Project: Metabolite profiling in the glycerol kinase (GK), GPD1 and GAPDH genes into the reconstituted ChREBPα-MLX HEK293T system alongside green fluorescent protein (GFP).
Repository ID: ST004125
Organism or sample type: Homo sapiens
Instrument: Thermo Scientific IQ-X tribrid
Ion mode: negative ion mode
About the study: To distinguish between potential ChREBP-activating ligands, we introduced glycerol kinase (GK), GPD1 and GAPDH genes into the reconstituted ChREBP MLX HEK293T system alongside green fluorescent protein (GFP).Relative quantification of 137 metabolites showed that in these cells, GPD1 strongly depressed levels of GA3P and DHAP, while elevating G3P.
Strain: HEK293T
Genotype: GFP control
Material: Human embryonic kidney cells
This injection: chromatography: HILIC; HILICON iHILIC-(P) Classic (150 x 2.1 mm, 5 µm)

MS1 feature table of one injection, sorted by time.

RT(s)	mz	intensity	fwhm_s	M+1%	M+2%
497	123.020	1.2e4	9	-	-
499	644.029	1.1e5	9	18	13
499	628.055	7.0e4	9	18	-
499	402.994	1.8e4	8	-	-
500	76.970	1.6e5	15	-	-
500	111.020	1.5e5	9	5	-
500	380.026	1.4e5	6	-	-
500	632.070	1.4e5	8	20	-
500	151.518	1.1e5	8	-	-
500	494.046	8.8e4	8	13	-
500	151.521	8.4e4	8	-	-
500	248.957	7.6e4	9	-	-
500	710.047	7.1e4	8	21	-
500	393.094	6.1e4	9	-	-
500	313.044	5.9e4	8	-	-
500	282.038	5.7e4	8	-	-
500	610.066	5.2e4	6	42	-
500	855.064	4.8e4	6	-	-
500	300.049	4.5e4	9	-	-
500	614.059	4.5e4	8	-	-
500	684.050	4.1e4	8	-	-
500	334.125	4.1e4	6	-	-
500	487.099	4.0e4	8	-	-
500	233.078	3.7e4	9	-	-
500	95.980	3.5e4	22	-	-
500	563.067	3.3e4	8	-	-
500	591.062	3.0e4	5	-	-
500	839.091	2.9e4	8	-	-
500	201.017	2.9e4	6	-	-
500	106.041	2.8e4	18	-	-
500	72.009	2.7e4	8	-	-
500	428.026	2.7e4	6	-	-
500	71.014	2.6e4	8	-	-
500	182.997	2.5e4	14	-	-
500	631.073	2.3e4	8	-	-
500	236.077	2.3e4	6	-	-
500	116.900	2.2e4	11	-	-
500	113.036	2.2e4	22	-	-
500	406.375	2.1e4	6	-	-
500	151.768	2.1e4	8	-	-
500	315.531	2.0e4	6	-	-
500	93.035	2.0e4	22	-	-
500	602.144	1.7e4	8	-	-
500	171.077	1.5e4	11	-	-
500	306.526	1.5e4	8	-	-
500	151.772	1.4e4	8	-	-
500	609.567	1.3e4	5	-	-
500	94.030	1.2e4	17	-	-
500	610.039	1.2e4	8	-	-
502	247.984	6.9e4	11	-	-
502	82.030	3.6e4	22	-	-
502	403.053	3.2e4	8	-	-
502	102.970	2.7e4	8	-	-
502	288.006	1.8e4	9	-	-
502	83.025	1.7e4	22	-	-
502	517.111	1.4e4	9	-	-
503	130.062	1.7e5	8	5	-
503	843.135	1.4e5	6	24	-
503	501.030	7.0e4	6	11	-
503	232.010	5.0e4	9	-	-
503	211.025	4.6e4	9	-	-
503	80.963	4.0e4	9	-	-
503	604.130	4.0e4	8	-	-
503	210.019	4.0e4	8	-	-
503	96.974	4.0e4	6	-	-
503	210.017	3.1e4	9	-	-
503	815.165	2.4e4	6	-	-
503	459.020	1.9e4	8	-	-
503	382.042	1.7e4	9	-	-
503	443.046	1.7e4	8	-	-
503	614.089	1.6e4	5	-	-
503	130.998	1.5e4	8	-	-
503	200.947	1.4e4	6	-	-
503	88.042	1.3e4	14	-	-
503	670.055	1.3e4	8	-	-
503	210.043	1.3e4	5	-	-
505	484.073	2.1e4	8	-	-
505	189.040	1.2e4	9	-	-
506	259.022	1.7e5	8	-	-
506	210.008	5.0e4	8	-	-
506	260.089	3.2e4	15	-	-
508	273.038	1.9e5	9	9	-
508	246.062	7.7e4	8	12	-
508	191.020	5.8e4	11	-	-
508	399.009	3.1e4	6	-	-
508	519.040	3.0e4	5	-	-
508	148.991	2.5e4	6	-	-
508	158.082	2.4e4	9	-	-
508	280.104	1.8e4	8	-	-
508	298.069	1.3e4	8	-	-
509	164.986	9.4e4	6	-	-
509	326.989	6.3e4	5	-	-
509	308.005	5.2e4	6	-	-
509	196.895	4.5e4	5	-	-
509	275.125	4.1e4	6	-	-
509	388.065	3.0e4	5	-	-
509	163.025	2.3e4	8	-	-
509	322.044	2.1e4	9	-	-
509	219.062	2.0e4	8	-	-
509	371.015	1.6e4	5	-	-
509	497.101	1.6e4	8	-	-
511	174.947	7.4e4	22	-	-
511	140.917	2.0e4	8	-	-
511	399.046	1.3e4	8	-	-
511	711.116	1.2e4	6	-	-
513	512.822	7.3e4	13	-	-
513	414.846	6.3e4	11	6	-
513	254.913	5.9e4	11	-	-
513	398.886	3.5e4	13	-	-
513	334.879	3.4e4	10	-	-
513	140.976	2.6e4	13	-	-
513	467.091	1.8e4	8	-	-
513	220.884	1.7e4	8	-	-
513	236.903	1.5e4	10	-	-
513	610.799	1.4e4	9	-	-
513	496.863	1.3e4	9	-	-
514	96.971	1.8e5	19	7	-
514	96.973	9.2e4	14	14	97
514	132.946	6.9e4	10	-	-
514	96.966	6.0e4	11	-	-
514	158.925	5.0e4	11	-	-
514	390.900	3.4e4	11	-	-
514	428.856	3.2e4	11	-	-
514	96.974	3.0e4	13	-	-
514	134.943	2.4e4	10	-	-
514	179.046	2.1e4	9	-	-
514	347.039	2.0e4	10	-	-
514	294.927	1.5e4	11	-	-
514	398.955	1.2e4	8	-	-
516	215.033	1.3e5	8	7	31
516	314.905	6.0e4	11	-	-
516	280.035	5.5e4	13	6	-
516	302.533	5.1e4	6	-	-
516	405.982	4.9e4	11	-	-
516	268.983	4.7e4	6	-	-
516	330.879	4.4e4	11	-	-
516	475.989	4.3e4	8	-	-
516	194.954	3.3e4	11	-	-
516	246.073	3.0e4	11	-	-
516	412.882	2.9e4	10	-	-
516	176.927	2.2e4	9	-	-
516	378.012	1.9e4	10	-	-
516	214.048	1.7e4	6	-	-
516	198.918	1.5e4	13	-	-
516	573.966	1.3e4	8	-	-
516	404.053	1.2e4	13	-	-
516	643.954	1.2e4	10	-	-
517	239.077	1.1e5	10	10	-
517	71.014	9.7e4	9	-	-
517	346.056	8.0e4	10	14	-
517	853.050	4.5e4	6	22	-
517	285.019	3.9e4	13	10	-
517	232.902	3.8e4	13	-	-
517	621.975	3.3e4	8	-	-
517	216.928	3.2e4	13	-	-
517	359.119	3.0e4	8	-	-
517	141.019	3.0e4	16	-	-
517	159.030	2.7e4	11	-	-
517	205.052	2.3e4	13	-	-
517	72.993	2.0e4	11	-	-
517	225.061	1.8e4	10	-	-
517	290.967	1.7e4	6	-	-
517	106.505	1.6e4	8	-	-
517	659.931	1.5e4	10	-	-
517	106.507	1.4e4	6	-	-
517	614.070	1.3e4	6	-	-
517	283.511	1.3e4	8	-	-
517	367.105	1.3e4	9	-	-
517	230.991	1.2e4	10	-	-
519	321.063	9.6e4	9	11	-
519	231.027	5.6e4	8	-	-
519	207.044	5.4e4	9	-	-
519	561.954	2.0e4	8	-	-
519	329.004	2.0e4	8	-	-
519	159.011	1.3e4	8	-	-
521	229.012	1.7e5	8	-	-
521	326.989	6.2e4	8	6	-
521	238.977	4.8e4	13	-	-
521	320.067	2.8e4	8	-	-
522	96.972	1.1e5	8	-	-
522	371.019	1.8e4	6	-	-
522	140.012	1.6e4	13	-	-
524	152.986	2.0e5	6	-	-
524	203.067	1.8e5	8	7	-
524	101.024	1.5e5	33	-	-
524	261.109	5.3e4	8	-	-
524	149.009	3.9e4	8	-	-
524	96.960	3.5e4	11	-	-
524	268.997	3.0e4	8	-	-
524	99.009	2.2e4	59	-	-
524	243.098	1.8e4	6	-	-
524	198.992	1.7e4	6	-	-
525	196.895	1.6e5	8	-	-
525	145.014	9.1e4	11	5	-
525	266.967	7.7e4	11	-	-
525	80.965	6.7e4	16	-	-
525	216.981	6.7e4	8	-	-
525	265.148	6.6e4	10	-	-
525	322.044	5.4e4	8	-	-
525	268.916	3.3e4	8	-	-
